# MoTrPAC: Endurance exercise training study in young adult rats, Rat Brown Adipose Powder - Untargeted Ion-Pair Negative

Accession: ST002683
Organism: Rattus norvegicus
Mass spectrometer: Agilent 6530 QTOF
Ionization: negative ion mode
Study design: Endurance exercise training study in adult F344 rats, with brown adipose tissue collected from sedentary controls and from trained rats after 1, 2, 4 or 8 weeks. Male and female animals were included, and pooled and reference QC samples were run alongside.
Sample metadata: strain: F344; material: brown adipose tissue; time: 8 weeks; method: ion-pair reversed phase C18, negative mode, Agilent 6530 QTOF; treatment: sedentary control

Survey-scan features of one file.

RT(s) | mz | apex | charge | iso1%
787 | 501.027 | 4.1e3 | - | -
787 | 513.024 | 3.7e3 | 1 | 53
787 | 461.018 | 2.6e3 | - | -
787 | 525.031 | 2.6e3 | - | -
787 | 669.031 | 2.5e3 | - | -
788 | 251.096 | 8.5e3 | - | -
788 | 719.300 | 4.6e3 | 1 | 39
788 | 467.016 | 3.2e3 | - | -
788 | 479.018 | 2.7e3 | - | -
788 | 590.040 | 2.4e3 | - | -
789 | 511.022 | 3.7e3 | - | -
789 | 641.039 | 3.6e3 | - | -
789 | 557.035 | 3.6e3 | - | -
789 | 635.038 | 3.3e3 | - | -
789 | 785.038 | 2.9e3 | - | -
790 | 527.220 | 7.5e3 | 1 | 34
790 | 569.024 | 5.1e3 | - | -
790 | 547.031 | 3.9e3 | - | -
790 | 517.019 | 3.7e3 | - | -
790 | 589.035 | 3.2e3 | - | -
790 | 541.025 | 3.1e3 | - | -
790 | 713.022 | 2.8e3 | - | -
790 | 564.030 | 2.4e3 | - | -
791 | 473.219 | 4.8e3 | - | -
791 | 378.153 | 4.2e3 | - | -
791 | 595.026 | 3.7e3 | - | -
791 | 567.025 | 3.7e3 | - | -
791 | 535.026 | 3.4e3 | - | -
791 | 375.179 | 3.3e3 | - | -
791 | 701.043 | 2.8e3 | - | -
791 | 821.036 | 2.8e3 | - | -
792 | 473.011 | 4.8e3 | - | -
792 | 531.022 | 4.1e3 | - | -
792 | 401.006 | 3.0e3 | - | -
792 | 509.016 | 2.8e3 | - | -
792 | 717.036 | 2.7e3 | - | -
792 | 602.032 | 2.5e3 | - | -
792 | 833.042 | 2.3e3 | - | -
793 | 741.037 | 4.2e3 | - | -
793 | 627.037 | 3.8e3 | - | -
